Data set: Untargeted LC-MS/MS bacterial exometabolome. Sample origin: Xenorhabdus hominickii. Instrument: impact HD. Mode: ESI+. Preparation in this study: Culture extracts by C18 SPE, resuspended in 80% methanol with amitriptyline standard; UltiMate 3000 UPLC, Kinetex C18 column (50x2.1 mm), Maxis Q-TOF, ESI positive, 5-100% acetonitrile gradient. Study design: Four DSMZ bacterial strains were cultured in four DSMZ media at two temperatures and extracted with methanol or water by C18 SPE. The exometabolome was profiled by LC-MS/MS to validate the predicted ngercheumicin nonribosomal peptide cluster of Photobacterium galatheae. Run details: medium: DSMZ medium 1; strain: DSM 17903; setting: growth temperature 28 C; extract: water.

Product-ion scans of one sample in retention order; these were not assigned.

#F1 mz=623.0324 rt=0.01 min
289.926; 5 / 331.939; 9 / 351.946; 7 / 393.960; 15 / 413.967; 11 / 415.963; 11 / 455.980; 15 / 457.976; 6 / 475.988; 19 / 477.983; 32 / 540.002; 85 / 541.004; 9 / 558.015; 33 / 623.032; 100

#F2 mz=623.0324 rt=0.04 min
289.925; 6 / 331.939; 7 / 351.947; 6 / 393.961; 16 / 413.967; 11 / 415.963; 11 / 455.979; 15 / 457.977; 5 / 475.988; 19 / 477.983; 34 / 478.982; 4 / 540.002; 88 / 541.006; 8 / 558.015; 32 / 623.032; 100

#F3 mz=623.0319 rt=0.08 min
289.925; 5 / 331.939; 10 / 351.946; 9 / 353.941; 5 / 373.952; 4 / 393.959; 17 / 413.967; 11 / 415.963; 13 / 455.980; 16 / 457.976; 5 / 475.987; 19 / 477.983; 37 / 540.003; 91 / 541.004; 11 / 558.013; 32 / 623.032; 100

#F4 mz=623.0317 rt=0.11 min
289.925; 5 / 291.921; 4 / 331.940; 8 / 351.946; 7 / 353.942; 4 / 393.960; 16 / 413.967; 13 / 415.963; 11 / 455.979; 15 / 457.975; 5 / 475.987; 17 / 477.983; 32 / 540.002; 83 / 541.005; 7 / 558.014; 30 / 623.032; 100

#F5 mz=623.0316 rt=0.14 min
287.930; 4 / 289.924; 5 / 331.939; 11 / 351.947; 6 / 353.941; 5 / 393.959; 18 / 413.967; 13 / 415.963; 11 / 455.980; 14 / 457.975; 5 / 475.987; 19 / 477.983; 37 / 540.003; 90 / 541.005; 9 / 558.014; 31 / 559.013; 4 / 623.032; 100

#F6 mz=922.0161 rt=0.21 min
130.047; 24 / 133.058; 7 / 147.077; 100 / 156.042; 5 / 174.021; 6 / 175.088; 83 / 176.091; 13 / 218.012; 5 / 240.028; 38 / 241.031; 7 / 242.045; 5 / 254.043; 10 / 309.151; 20 / 338.096; 5 / 347.134; 4 / 382.843; 4 / 386.146; 8 / 391.175; 5 / 403.959; 5 / 404.822; 5 / 528.952; 6 / 922.019; 43

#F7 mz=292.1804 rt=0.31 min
70.013; 4 / 71.018; 2 / 98.930; 3 / 114.057; 2 / 116.030; 13 / 118.045; 100 / 119.049; 3 / 120.050; 2 / 130.053; 8 / 140.033; 3 / 147.079; 4 / 157.075; 2 / 158.058; 6 / 160.001; 3 / 162.017; 14 / 173.059; 2 / 175.088; 62 / 176.036; 16 / 176.091; 6 / 177.038; 2 / 191.048; 2 / 195.044; 3

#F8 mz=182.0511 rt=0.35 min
64.985; 2 / 91.008; 100 / 92.010; 7 / 95.003; 36 / 96.007; 3 / 103.010; 6 / 105.001; 4 / 107.006; 18 / 109.022; 3 / 117.016; 2 / 118.025; 9 / 119.009; 58 / 120.013; 3 / 121.048; 2 / 123.004; 47 / 124.007; 5 / 136.038; 74 / 137.042; 5 / 147.008; 6 / 165.022; 2 / 180.073; 4 / 182.054; 2

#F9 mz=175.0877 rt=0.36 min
67.996; 2 / 70.013; 100 / 70.997; 3 / 71.017; 5 / 72.030; 5 / 73.014; 2 / 73.974; 2 / 83.011; 2 / 83.995; 7 / 84.032; 2 / 98.013; 4 / 116.029; 27 / 117.034; 3 / 118.027; 2 / 128.012; 2 / 130.021; 2 / 130.059; 20 / 132.006; 13 / 146.020; 2 / 158.024; 2 / 158.058; 4 / 175.089; 4

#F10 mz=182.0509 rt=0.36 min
91.007; 100 / 92.011; 6 / 95.003; 46 / 96.007; 3 / 103.010; 3 / 105.000; 4 / 107.006; 21 / 108.008; 3 / 109.022; 6 / 117.015; 2 / 118.024; 10 / 119.008; 68 / 120.013; 4 / 120.041; 4 / 123.004; 48 / 124.009; 3 / 136.038; 65 / 137.043; 9 / 147.008; 7 / 165.044; 4 / 180.073; 4 / 182.053; 3

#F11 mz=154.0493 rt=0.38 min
79.974; 5 / 81.991; 5 / 82.014; 10 / 83.010; 6 / 95.004; 6 / 106.021; 5 / 106.990; 15 / 107.027; 5 / 107.999; 5 / 109.010; 4 / 109.992; 33 / 110.031; 6 / 110.993; 6 / 126.013; 7 / 127.051; 12 / 128.004; 8 / 134.021; 16 / 134.993; 100 / 135.996; 15 / 137.013; 8 / 138.014; 6 / 152.024; 32

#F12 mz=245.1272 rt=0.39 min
67.997; 3 / 70.014; 2 / 72.030; 4 / 83.996; 11 / 84.031; 4 / 86.012; 36 / 86.049; 25 / 87.015; 1 / 87.052; 2 / 102.009; 2 / 112.009; 10 / 114.015; 3 / 116.029; 5 / 130.011; 1 / 132.027; 100 / 133.031; 6 / 141.029; 4 / 184.067; 4 / 197.064; 13 / 198.067; 1 / 225.063; 1 / 245.126; 2

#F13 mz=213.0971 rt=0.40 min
70.013; 48 / 72.029; 14 / 86.048; 7 / 87.051; 3 / 98.014; 3 / 99.046; 2 / 116.029; 39 / 117.033; 3 / 123.046; 1 / 125.031; 100 / 126.036; 7 / 127.048; 4 / 132.064; 2 / 133.067; 1 / 137.036; 1 / 150.935; 2 / 153.031; 10 / 154.040; 1 / 155.047; 3 / 166.064; 3 / 195.049; 14 / 213.098; 4

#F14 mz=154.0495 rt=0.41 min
70.013; 74 / 79.005; 8 / 79.999; 8 / 82.016; 62 / 83.014; 16 / 84.992; 12 / 90.901; 8 / 92.962; 12 / 98.016; 12 / 99.046; 12 / 106.022; 19 / 106.994; 11 / 108.001; 15 / 109.993; 42 / 110.022; 12 / 127.048; 41 / 128.005; 9 / 134.021; 41 / 134.993; 100 / 135.026; 8 / 135.996; 16 / 152.024; 25

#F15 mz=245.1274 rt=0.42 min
67.997; 6 / 70.013; 2 / 72.029; 2 / 83.996; 14 / 84.032; 4 / 86.012; 36 / 86.049; 30 / 87.016; 2 / 102.011; 2 / 112.008; 5 / 114.014; 3 / 116.029; 3 / 125.032; 1 / 130.011; 2 / 132.027; 100 / 133.030; 4 / 141.028; 1 / 151.089; 2 / 156.069; 2 / 181.068; 2 / 184.067; 6 / 197.066; 3

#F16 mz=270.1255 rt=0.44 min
70.013; 18 / 110.026; 1 / 116.029; 4 / 118.994; 3 / 120.041; 1 / 127.047; 26 / 128.050; 2 / 136.024; 100 / 137.027; 6 / 152.022; 2 / 153.031; 1 / 155.048; 6 / 165.046; 1 / 166.056; 1 / 168.071; 1 / 173.061; 2 / 197.064; 2 / 204.075; 1 / 213.099; 5 / 222.087; 4 / 223.089; 1 / 253.103; 1

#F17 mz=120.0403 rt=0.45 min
64.985; 4 / 76.989; 11 / 77.994; 2 / 80.983; 6 / 91.008; 54 / 92.012; 2 / 93.013; 2 / 95.004; 12 / 102.002; 10 / 103.010; 100 / 104.013; 11 / 105.001; 24 / 106.005; 3 / 117.019; 2 / 118.024; 14 / 120.040; 16

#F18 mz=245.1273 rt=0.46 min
72.029; 2 / 83.996; 5 / 86.012; 6 / 86.049; 5 / 93.023; 2 / 103.010; 11 / 104.014; 1 / 107.006; 2 / 112.009; 1 / 116.029; 1 / 120.040; 100 / 121.044; 11 / 131.011; 3 / 132.027; 17 / 133.030; 1 / 149.024; 2 / 166.054; 13 / 167.056; 1 / 184.068; 3

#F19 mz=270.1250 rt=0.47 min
70.013; 14 / 110.029; 1 / 116.030; 4 / 118.994; 3 / 120.040; 4 / 127.048; 19 / 128.049; 1 / 136.024; 100 / 137.026; 7 / 155.049; 5 / 166.054; 2 / 167.056; 1 / 173.059; 1 / 213.098; 5 / 222.088; 4

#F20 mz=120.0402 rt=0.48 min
64.984; 2 / 76.988; 14 / 77.992; 2 / 79.001; 1 / 80.000; 2 / 80.986; 3 / 91.008; 63 / 92.010; 6 / 93.021; 4 / 95.003; 12 / 102.001; 9 / 103.010; 100 / 104.013; 18 / 105.001; 23 / 106.004; 2 / 117.018; 3 / 118.023; 11 / 120.041; 24

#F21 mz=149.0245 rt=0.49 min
76.988; 4 / 79.005; 12 / 80.981; 3 / 83.997; 4 / 84.032; 17 / 91.007; 8 / 92.011; 3 / 95.003; 6 / 102.001; 3 / 103.010; 100 / 104.014; 6 / 105.001; 15 / 129.005; 2

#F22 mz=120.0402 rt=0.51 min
64.984; 2 / 75.980; 2 / 76.988; 21 / 77.995; 2 / 80.985; 5 / 91.007; 46 / 92.010; 8 / 93.020; 5 / 95.004; 13 / 102.002; 12 / 103.010; 100 / 104.012; 5 / 105.001; 21 / 117.021; 2 / 118.024; 9 / 120.040; 11

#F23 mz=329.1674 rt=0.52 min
70.013; 5 / 103.010; 4 / 107.006; 2 / 120.040; 100 / 121.044; 6 / 127.047; 20 / 128.050; 2 / 131.011; 5 / 132.043; 5 / 149.024; 6 / 155.048; 14 / 156.050; 2 / 161.036; 2 / 166.054; 50 / 167.057; 3 / 169.102; 4 / 246.090; 2 / 264.102; 8 / 265.105; 1 / 272.141; 1 / 292.100; 4 / 310.114; 2

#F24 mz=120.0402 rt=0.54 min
64.985; 2 / 76.988; 14 / 77.992; 7 / 91.007; 53 / 92.012; 7 / 93.023; 6 / 95.004; 9 / 102.001; 6 / 103.010; 100 / 104.016; 3 / 105.002; 16 / 106.003; 5 / 117.016; 3 / 118.024; 14 / 120.040; 9

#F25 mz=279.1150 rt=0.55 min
67.997; 1 / 86.012; 9 / 91.007; 1 / 93.023; 2 / 103.010; 11 / 104.014; 1 / 114.013; 1 / 120.040; 100 / 121.043; 7 / 132.027; 39 / 133.031; 2 / 136.038; 2

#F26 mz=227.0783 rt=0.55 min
70.013; 31 / 71.016; 3 / 83.996; 64 / 84.031; 3 / 84.999; 3 / 98.013; 2 / 116.030; 24 / 120.041; 4 / 125.031; 40 / 126.033; 4 / 136.037; 1 / 137.035; 2 / 138.056; 1 / 153.030; 2 / 153.068; 17 / 154.042; 1 / 164.038; 1 / 181.067; 100 / 182.071; 6 / 183.079; 1 / 209.066; 14 / 209.103; 3

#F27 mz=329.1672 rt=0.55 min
70.013; 6 / 103.010; 4 / 107.006; 2 / 120.040; 100 / 121.044; 6 / 127.047; 26 / 130.027; 2 / 131.011; 4 / 132.042; 7 / 149.024; 7 / 155.047; 20 / 156.050; 2 / 161.036; 2 / 162.058; 2 / 166.054; 51 / 167.058; 3 / 169.102; 4 / 246.092; 3 / 264.103; 10 / 265.107; 2 / 292.100; 6 / 310.114; 2

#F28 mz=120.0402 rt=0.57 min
76.989; 18 / 91.007; 52 / 93.025; 8 / 95.003; 18 / 102.002; 8 / 103.010; 100 / 104.013; 13 / 105.002; 43 / 117.019; 5 / 118.024; 16 / 120.040; 23

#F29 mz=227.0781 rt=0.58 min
70.013; 30 / 71.019; 1 / 83.996; 60 / 84.032; 2 / 84.999; 2 / 98.012; 2 / 103.007; 1 / 116.029; 16 / 120.040; 3 / 121.043; 1 / 125.031; 38 / 126.035; 4 / 135.052; 1 / 136.037; 1 / 137.037; 1 / 153.067; 12 / 164.039; 2 / 181.067; 100 / 182.070; 8 / 209.066; 11 / 227.079; 2

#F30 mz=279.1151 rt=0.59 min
67.997; 1 / 86.012; 10 / 91.008; 1 / 93.024; 2 / 98.931; 1 / 103.010; 11 / 104.014; 1 / 120.040; 100 / 121.044; 7 / 132.027; 41 / 133.031; 2 / 136.039; 3
